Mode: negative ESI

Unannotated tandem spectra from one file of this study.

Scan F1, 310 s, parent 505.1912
# Peak m/z;RA
61.9884;1000
398.2051;393
202.0788;143
442.1948;95

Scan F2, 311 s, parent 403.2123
# Peak m/z;RA
403.2124;1000

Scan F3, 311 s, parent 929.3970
# Peak m/z;RA
929.3969;1000

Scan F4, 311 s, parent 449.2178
# Peak m/z;RA
449.2175;1000
202.0788;86

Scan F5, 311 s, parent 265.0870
# Peak m/z;RA
265.0870;1000

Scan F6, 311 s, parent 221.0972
# Peak m/z;RA
221.0972;1000

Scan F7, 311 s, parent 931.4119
# Peak m/z;RA
931.4119;1000

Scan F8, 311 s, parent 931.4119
# Peak m/z;RA
445.2229;1000
413.1967;143
351.1961;114
202.0788;109
446.2263;102
307.2075;33
325.2177;31

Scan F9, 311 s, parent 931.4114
# Peak m/z;RA
445.2230;1000
446.2262;162
413.1967;146
351.1962;121
202.0788;95
447.2292;57

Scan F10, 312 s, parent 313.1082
# Peak m/z;RA
313.1082;1000

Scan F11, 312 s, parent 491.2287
# Peak m/z;RA
202.0788;1000
491.2285;253

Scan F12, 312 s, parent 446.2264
# Peak m/z;RA
445.2230;1000
446.2264;270

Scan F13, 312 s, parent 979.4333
# Peak m/z;RA
979.4334;1000

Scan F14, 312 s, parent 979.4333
# Peak m/z;RA
445.2227;1000
413.1964;142
351.1960;123
446.2256;76
307.2066;37
325.2176;32
309.1861;28
369.2066;26
202.0788;21
383.1860;19

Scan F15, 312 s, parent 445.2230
# Peak m/z;RA
445.2224;1000

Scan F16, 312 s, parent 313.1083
# Peak m/z;RA
313.1082;1000
269.1181;318

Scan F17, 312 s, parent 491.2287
# Peak m/z;RA
491.2283;1000
202.0788;218

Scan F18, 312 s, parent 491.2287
# Peak m/z;RA
491.2278;1000
202.0788;126

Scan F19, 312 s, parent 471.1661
# Peak m/z;RA
471.1660;1000

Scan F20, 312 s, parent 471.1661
# Peak m/z;RA
471.1643;1000
443.1699;198

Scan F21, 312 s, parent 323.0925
# Peak m/z;RA
323.0925;1000

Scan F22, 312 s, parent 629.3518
# Peak m/z;RA
566.3563;1000
202.0788;995

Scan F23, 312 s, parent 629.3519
# Peak m/z;RA
629.3525;1000
566.3558;146
202.0788;134

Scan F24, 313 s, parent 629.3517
# Peak m/z;RA
629.3516;1000
566.3557;152
202.0788;146

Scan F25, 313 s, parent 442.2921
# Peak m/z;RA
442.2921;1000

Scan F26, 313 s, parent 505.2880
# Peak m/z;RA
505.2880;1000

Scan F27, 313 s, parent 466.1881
# Peak m/z;RA
220.0618;1000
397.1559;472
175.0275;375
422.1975;293
177.0922;162
190.0509;138
407.1741;127
202.0513;125
175.0766;118
176.0352;105

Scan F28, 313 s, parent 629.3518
# Peak m/z;RA
629.3523;1000
566.3564;172
202.0788;97

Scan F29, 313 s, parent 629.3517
# Peak m/z;RA
629.3517;1000
612.3616;210

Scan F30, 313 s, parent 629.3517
# Peak m/z;RA
202.0788;1000
566.3547;728
